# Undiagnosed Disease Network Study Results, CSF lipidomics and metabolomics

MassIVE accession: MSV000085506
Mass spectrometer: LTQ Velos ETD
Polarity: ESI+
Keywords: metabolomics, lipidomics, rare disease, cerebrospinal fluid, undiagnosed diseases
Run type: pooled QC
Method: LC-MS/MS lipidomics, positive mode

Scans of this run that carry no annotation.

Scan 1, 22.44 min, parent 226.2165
> 100.100 (999)
> 122.157 (30)
> 127.082 (21)
> 135.898 (25)
> 141.155 (564)
> 152.175 (35)
> 154.132 (33)
> 166.141 (709)
> 167.189 (731)
> 169.192 (78)
> 180.232 (45)
> 184.236 (49)
> 208.141 (342)
> 210.075 (20)

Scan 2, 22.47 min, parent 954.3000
> 163.061 (38)
> 223.064 (33)
> 237.080 (999)
> 238.080 (247)
> 239.076 (187)
> 311.098 (58)

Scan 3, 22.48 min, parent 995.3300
> 741.609 (460)
> 751.094 (343)
> 785.697 (247)
> 835.671 (730)
> 845.476 (385)
> 847.765 (434)
> 873.739 (376)
> 891.580 (229)
> 892.736 (571)
> 893.774 (348)
> 907.401 (395)
> 910.625 (399)
> 931.868 (643)
> 933.234 (467)
> 934.965 (351)
> 935.673 (312)
> 936.861 (699)
> 937.696 (381)
> 954.782 (466)
> 973.717 (258)
> 977.672 (999)
> 986.541 (620)

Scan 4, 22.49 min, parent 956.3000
> 149.045 (21)
> 163.061 (59)
> 223.064 (50)
> 224.063 (24)
> 225.059 (27)
> 237.080 (999)
> 238.080 (405)
> 239.076 (453)
> 240.077 (95)
> 241.072 (22)
> 311.099 (41)
> 312.100 (25)
> 313.095 (40)

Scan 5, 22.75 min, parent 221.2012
> 125.140 (85)
> 136.166 (95)
> 151.178 (47)
> 159.206 (37)
> 161.127 (322)
> 162.044 (117)
> 165.138 (76)
> 177.216 (36)
> 179.210 (137)
> 194.078 (39)
> 203.053 (999)
> 204.062 (221)
> 207.103 (33)

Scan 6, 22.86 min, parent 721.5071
> 161.995 (292)
> 178.207 (270)
> 184.074 (999)
> 189.817 (368)
> 232.997 (313)
> 329.230 (260)
> 329.251 (296)
> 354.050 (303)
> 400.661 (352)
> 401.101 (385)
> 542.839 (315)
> 589.760 (356)
> 658.202 (391)

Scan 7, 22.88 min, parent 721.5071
> 377.276 (99)
> 433.198 (84)
> 477.454 (79)
> 509.267 (91)
> 515.312 (122)
> 591.438 (157)
> 601.647 (92)
> 615.276 (92)
> 622.925 (92)
> 636.314 (259)
> 640.377 (119)
> 645.530 (112)
> 647.431 (232)
> 660.695 (180)
> 661.544 (652)
> 663.425 (363)
> 674.955 (93)
> 685.562 (109)
> 689.481 (99)
> 702.715 (300)
> 703.552 (999)
> 704.622 (236)

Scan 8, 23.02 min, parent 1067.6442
> 787.332 (134)
> 843.394 (743)
> 899.457 (957)
> 955.519 (999)
> 1011.583 (206)

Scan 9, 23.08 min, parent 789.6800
> 184.075 (999)
> 185.030 (249)
> 186.037 (91)
> 733.347 (52)
> 771.086 (20)
> 771.778 (233)

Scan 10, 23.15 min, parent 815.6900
> 184.051 (999)
> 185.038 (241)
> 186.027 (92)
> 796.679 (52)
> 797.703 (321)
> 798.758 (20)

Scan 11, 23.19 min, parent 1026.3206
> 237.034 (102)
> 681.181 (26)
> 755.165 (52)
> 976.657 (271)
> 977.297 (999)

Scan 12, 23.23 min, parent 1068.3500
> 400.139 (48)
> 455.173 (36)
> 503.260 (78)
> 586.562 (33)
> 688.008 (46)
> 689.590 (28)
> 740.547 (37)
> 759.480 (141)
> 784.644 (205)
> 787.474 (999)
> 812.703 (39)
> 857.687 (31)
> 885.385 (33)
> 916.911 (51)
> 918.675 (48)
> 956.565 (99)
> 992.060 (32)
> 1008.891 (48)
> 1011.320 (97)
> 1012.603 (686)
> 1019.747 (47)
> 1032.610 (36)
